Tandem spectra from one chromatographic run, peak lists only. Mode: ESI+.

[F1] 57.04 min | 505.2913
m/e = 465.2894 464.2846 463.2811 356.2263 355.2227
rel_int = 8 56 100 10 24

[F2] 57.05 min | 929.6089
m/e = 489.3180 464.2845 463.2809 355.2227 315.2310
rel_int = 11 19 100 15 3

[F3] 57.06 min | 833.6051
m/e = 394.3176 393.3141 316.2343 315.2309 269.1878 268.1815 267.1734 191.1064 184.0729 149.1320 83.0860 69.0704
rel_int = 21 100 3 21 6 32 4 4 19 7 4 9

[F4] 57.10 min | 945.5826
m/e = 480.2587 479.2548 315.2307
rel_int = 16 100 10

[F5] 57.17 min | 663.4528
m/e = 551.3272 496.2684 495.2650 440.2064 439.2028 383.1389 70.0656
rel_int = 14 23 100 8 45 7 4

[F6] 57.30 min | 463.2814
m/e = 463.2805 356.2265 355.2228 109.1012 95.0858 83.0858 81.0702 69.0704
rel_int = 100 6 35 1 2 1 1 2

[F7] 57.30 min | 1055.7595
m/e = 495.2648 394.3177 393.3142 269.1871 268.1814 267.1737
rel_int = 4 17 100 7 40 5

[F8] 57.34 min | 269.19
m/e = 269.1892 255.1736 251.1790 241.1579 228.2318 228.1505 227.1424 215.1425 214.1337 213.1268 200.1146 199.1113 185.0958 171.0800 157.0644 145.0646 83.0859 55.0550
rel_int = 100 5 1 3 2 2 8 3 1 13 4 37 2 5 9 1 2 1

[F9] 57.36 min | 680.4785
m/e = 607.3897 552.3314 551.3270 496.2685 495.2650 440.2054 439.2027 81.0703 70.0657
rel_int = 5 8 26 20 100 4 21 3 4

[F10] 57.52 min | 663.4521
m/e = 551.3268 496.2683 495.2649 440.2059 439.2025 383.1394
rel_int = 13 21 100 8 45 9

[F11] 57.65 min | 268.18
m/e = 268.1814 254.1613 253.1579 241.1579 239.1423 228.1503 227.1424 215.1424 214.1345 213.1268 199.1112 189.1269 185.0956 171.0799 157.0644 145.0644 83.0859
rel_int = 14 7 38 7 3 3 25 8 4 35 100 3 6 14 22 3 4

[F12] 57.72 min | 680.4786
m/e = 607.3910 552.3305 551.3270 496.2686 495.2650 440.2068 439.2026
rel_int = 4 7 31 21 100 4 21

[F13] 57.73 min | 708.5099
m/e = 607.3893 552.3312 551.3271 496.2690 495.2651 439.2027 383.1400 269.1890 119.0855 95.0858 81.0703 70.0657 69.0704
rel_int = 7 7 37 23 100 23 4 3 4 4 4 3 3

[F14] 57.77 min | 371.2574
m/e = 335.2930 330.2378 317.2827 271.2006 270.1971 256.1767 255.1737 241.1581 228.1505 218.1250 217.1219 202.1347 109.1013 107.0857 97.1015 95.0859 81.0704 69.0705 57.0706
rel_int = 6 5 4 17 100 5 31 4 7 4 44 4 4 4 3 7 5 5 4

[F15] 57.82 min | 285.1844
m/e = 285.1842 268.1777 267.1737 257.1893 254.1659 243.1740 243.1374 239.1791 239.1418 229.1218 225.1269 217.1218 216.1095 215.1062 213.1271 211.1115 205.1219 203.1062 199.1116 197.1319 197.0957 187.1113 173.0957 173.0595 145.1010 107.0858 95.0859 81.0703
rel_int = 100 7 33 16 4 5 9 6 4 15 15 29 12 85 5 5 7 4 8 4 8 4 4 6 4 4 6 5

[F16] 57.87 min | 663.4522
m/e = 552.3307 551.3268 496.2684 495.2650 440.2061 439.2026 383.1393
rel_int = 4 11 23 100 7 42 9

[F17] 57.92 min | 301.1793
m/e = 301.1791 284.1761 284.0628 283.1687 283.0594 269.1849 269.1534 269.0438 268.1815 267.1737 254.1615 253.1581 241.1582 239.1425 216.1094 215.1062 183.0801
rel_int = 3 5 6 5 36 19 4 6 100 4 15 83 3 6 3 27 3

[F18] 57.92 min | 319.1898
m/e = 284.1763 269.1848 268.1815 254.1614 253.1581 215.1062
rel_int = 7 19 100 7 40 16

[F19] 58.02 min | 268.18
m/e = 268.1814 254.1612 253.1579 241.1579 239.1422 227.1423 226.1346 225.1268 215.1424 214.1346 213.1267 211.1111 199.1111 189.1268 185.0956 183.0800 171.0799 157.0644 145.0643 83.0859
rel_int = 33 18 100 7 8 25 7 3 9 4 35 5 100 4 7 3 13 22 3 4

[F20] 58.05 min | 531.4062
m/e = 105.0006 97.1014 85.1016 77.0060 73.0289 71.0861 69.0704 57.0706
rel_int = 100 5 7 5 17 10 5 11

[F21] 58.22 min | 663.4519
m/e = 551.3266 496.2683 495.2648 440.2061 439.2027 383.1390 95.0856 81.0703 70.0656 69.0704
rel_int = 12 22 100 8 45 11 4 5 4 4

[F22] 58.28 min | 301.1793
m/e = 301.1776 284.1746 284.0629 283.2043 283.1685 283.0592 271.2042 269.1846 269.1530 269.0436 268.1814 267.1736 254.1612 253.1579 241.1582 239.1423 227.1060 216.1091 215.1061 213.1272 213.0904 199.1116 109.1012 95.0858 81.0703
rel_int = 3 6 8 5 15 48 4 20 5 11 100 3 13 83 6 6 5 3 26 4 4 4 3 7 3

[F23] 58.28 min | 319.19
m/e = 284.1762 269.1847 268.1813 254.1613 253.1579 215.1061
rel_int = 6 19 100 6 38 15

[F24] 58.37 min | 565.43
m/e = 310.2810 309.2778 285.2202 285.1841 283.2818 282.2784 269.1891 267.1736 229.1217 227.1749 216.1094 215.1061 205.1219 199.1801 173.0593 120.9953 102.9851 95.0858 86.0967 69.0705
rel_int = 13 36 4 16 6 8 4 6 8 9 10 100 5 6 3 13 6 4 4 3

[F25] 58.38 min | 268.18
m/e = 268.1813 254.1612 253.1580 241.1581 239.1424 228.2315 228.1505 227.1424 226.1348 215.1424 214.1345 213.1268 199.1112 197.1321 197.0953 185.0956 171.0799 157.0644 145.0644 83.0860
rel_int = 19 10 50 6 4 6 4 23 3 8 3 35 100 3 3 5 11 20 4 4

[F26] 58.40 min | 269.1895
m/e = 269.1891 254.1616 253.1580 241.1580 228.2315 228.1481 227.1424 215.1425 214.1325 213.1268 200.1145 199.1112 185.0956 171.0799 157.0644 145.0645 83.0859
rel_int = 100 3 6 2 2 1 7 3 1 11 4 38 2 4 7 2 1

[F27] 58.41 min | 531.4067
m/e = 105.0006 97.1014 85.1016 77.0061 73.0289 71.0861 69.0704 57.0706
rel_int = 100 6 7 6 16 12 6 12

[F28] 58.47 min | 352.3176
m/e = 352.3197 103.0950 102.0916 97.1015 84.0812 83.0860 69.0705
rel_int = 39 4 100 5 57 7 3

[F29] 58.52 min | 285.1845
m/e = 285.1840 268.1769 267.1735 257.1895 254.1655 243.1736 243.1378 241.1579 239.1784 239.1426 229.1217 225.1632 225.1267 216.1092 215.1061 213.1629 213.1270 211.1112 205.1219 199.1111 197.0955 187.1111 173.0596 171.0798 161.0956 147.0800 95.0858 81.0703
rel_int = 100 8 48 11 5 6 6 3 4 5 18 3 17 14 92 4 6 7 10 11 9 4 5 4 4 4 5 3

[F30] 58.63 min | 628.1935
m/e = 359.0269 356.0685 355.0681 341.0169 303.0193 302.2181 300.0611 299.0606 286.0091 285.0088 282.0509 281.0503 269.1890 268.9774 227.0213 225.0421 224.0634 223.0630 167.0551 149.0446 114.0733 109.1010 95.0857 91.0577 83.0859 81.0703 73.0473 59.0498
rel_int = 25 20 100 15 5 5 6 38 9 70 4 26 6 30 6 24 7 60 6 14 13 4 8 34 4 6 57 16

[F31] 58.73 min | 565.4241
m/e = 309.2775 286.0783 285.1841 285.0750 267.1737 229.1217 227.1748 216.1094 215.1062 205.1219 199.1800 197.0954 173.0592 120.9953
rel_int = 3 5 15 39 6 7 6 9 100 5 5 3 4 6

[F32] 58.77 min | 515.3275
m/e = 459.2654 404.2058 403.2025 348.1426 347.1390 291.0774 74.0969
rel_int = 11 16 100 6 43 12 5

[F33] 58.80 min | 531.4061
m/e = 459.2651 403.2025 347.1390 109.1014 105.0006 97.1013 85.1015 81.0703 77.0061 73.0289 71.0861 70.0657 69.0704 57.0706
rel_int = 32 100 18 3 54 4 3 4 3 8 5 4 5 8

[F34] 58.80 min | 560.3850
m/e = 460.2687 459.2653 404.2060 403.2026 347.1395 270.1929 269.1894 103.0391 95.0857 81.0703
rel_int = 7 32 21 100 16 10 18 3 3 3

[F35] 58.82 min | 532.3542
m/e = 460.2691 459.2654 404.2060 403.2026 348.1429 347.1392 291.0771 105.0006 73.0290 70.0658 69.0705 57.0706
rel_int = 7 27 20 100 3 23 4 22 4 4 4 4

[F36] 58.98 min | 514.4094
m/e = 459.2652 403.2028 347.1395 291.0777 74.0970
rel_int = 10 100 43 10 6

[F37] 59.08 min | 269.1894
m/e = 269.1893 241.1582 228.2317 228.1494 227.1425 215.1428 214.1317 213.1269 200.1146 199.1113 185.0957 171.0800 157.0645 145.0645 83.0860
rel_int = 100 2 2 1 8 3 1 13 5 39 2 4 9 1 2

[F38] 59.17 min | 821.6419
m/e = 412.3284 411.3252 394.3179 393.3142 323.2359 309.2779 269.1894 267.1738 231.1375 215.1427 213.1270 201.1269 192.1095 191.1062 175.1114 173.0958 123.1168 109.1013 107.0857 95.0859 83.0860 81.0704 69.0705
rel_int = 8 46 10 47 5 3 4 4 5 12 9 3 8 100 21 28 3 5 4 4 7 5 17

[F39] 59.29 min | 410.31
m/e = 393.3138 323.2357 267.1735 231.1372 215.1424 213.1267 201.1267 191.1059 187.1112 175.1111 173.0956 123.1166 109.1012 107.0855 95.0857 83.0859 81.0702 69.0704
rel_int = 29 4 4 4 12 9 3 100 3 26 45 3 4 3 4 7 4 21

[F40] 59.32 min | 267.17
m/e = 267.1736 253.1578 250.1662 249.1631 248.1504 234.1400 225.1269 221.1318 219.1164 211.1109 207.1162 197.1319 197.0956 195.1161 193.1009 181.1002 157.1009 81.0702
rel_int = 97 9 19 100 5 10 5 4 3 6 18 7 7 4 6 4 9 4

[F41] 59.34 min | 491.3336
m/e = 491.3334 451.3170 450.3047 449.3019 433.3073 412.3284 411.3250 376.3061 375.3036 363.1702 109.1010 95.0857 83.0859 81.0703 69.0704 67.0548
rel_int = 100 93 12 16 12 3 12 3 5 3 5 5 4 5 4 3

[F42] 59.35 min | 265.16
m/e = 265.1579 248.1507 247.1474 237.1629 232.1240 219.1166 217.1006 205.1003
rel_int = 100 10 58 2 15 2 3 2

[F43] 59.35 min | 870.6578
m/e = 376.3067 375.3032 267.1738 251.1786 250.1706 249.1631 191.1061 175.1114 107.0857 95.0858 83.0859 81.0703 69.0704
rel_int = 19 100 4 11 4 15 4 3 4 4 7 4 16

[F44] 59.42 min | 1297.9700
m/e = 376.3062 375.3027 267.1733 251.1787 250.1690 249.1630 223.1474 157.1009
rel_int = 37 100 4 10 5 14 4 3

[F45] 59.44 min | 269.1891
m/e = 269.1891 251.1792 250.1663 241.1580 228.1490 227.1424 215.1427 214.1314 213.1268 200.1145 199.1112 189.1269 185.0957 171.0799 157.0644 145.0644 83.0859
rel_int = 100 3 2 2 1 8 3 1 12 5 38 1 2 5 9 1 2

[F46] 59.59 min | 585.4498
m/e = 284.1761 269.1843 268.1813 267.1735 254.1615 253.1579 215.1060 95.0857
rel_int = 5 16 100 6 6 45 23 4

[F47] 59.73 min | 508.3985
m/e = 271.1725 270.1692 253.1623 252.1586 102.0915 84.0812
rel_int = 4 38 11 100 6 8

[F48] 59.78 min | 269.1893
m/e = 269.1891 241.1579 228.1477 227.1424 215.1425 214.1338 213.1267 200.1145 199.1112 189.1267 185.0956 171.0799 157.0644 145.0645 83.0859
rel_int = 100 2 1 9 3 1 13 5 40 1 2 5 9 2 2

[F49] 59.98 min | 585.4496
m/e = 284.1757 269.1847 269.1532 268.1815 267.1735 254.1613 253.1580 226.1347 215.1063 95.0858 81.0703
rel_int = 4 15 4 100 6 5 42 3 17 5 7

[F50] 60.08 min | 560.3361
m/e = 322.1144 321.1108 309.1110 303.1008 270.0834 269.1890 269.0800 109.1011 103.0390 95.0858 83.0859 81.0702 69.0704
rel_int = 13 100 5 4 6 20 63 4 6 4 4 5 5

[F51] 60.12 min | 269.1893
m/e = 269.1891 241.1581 227.1423 215.1426 214.1338 213.1268 200.1145 199.1112 189.1268 185.0957 171.0799 157.0644 145.0644 83.0859
rel_int = 100 2 9 3 2 15 5 40 1 2 5 8 2 2

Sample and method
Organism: Aspergillus wentii
MS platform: Q Exactive
Title: FAC-MS A terreus
MassIVE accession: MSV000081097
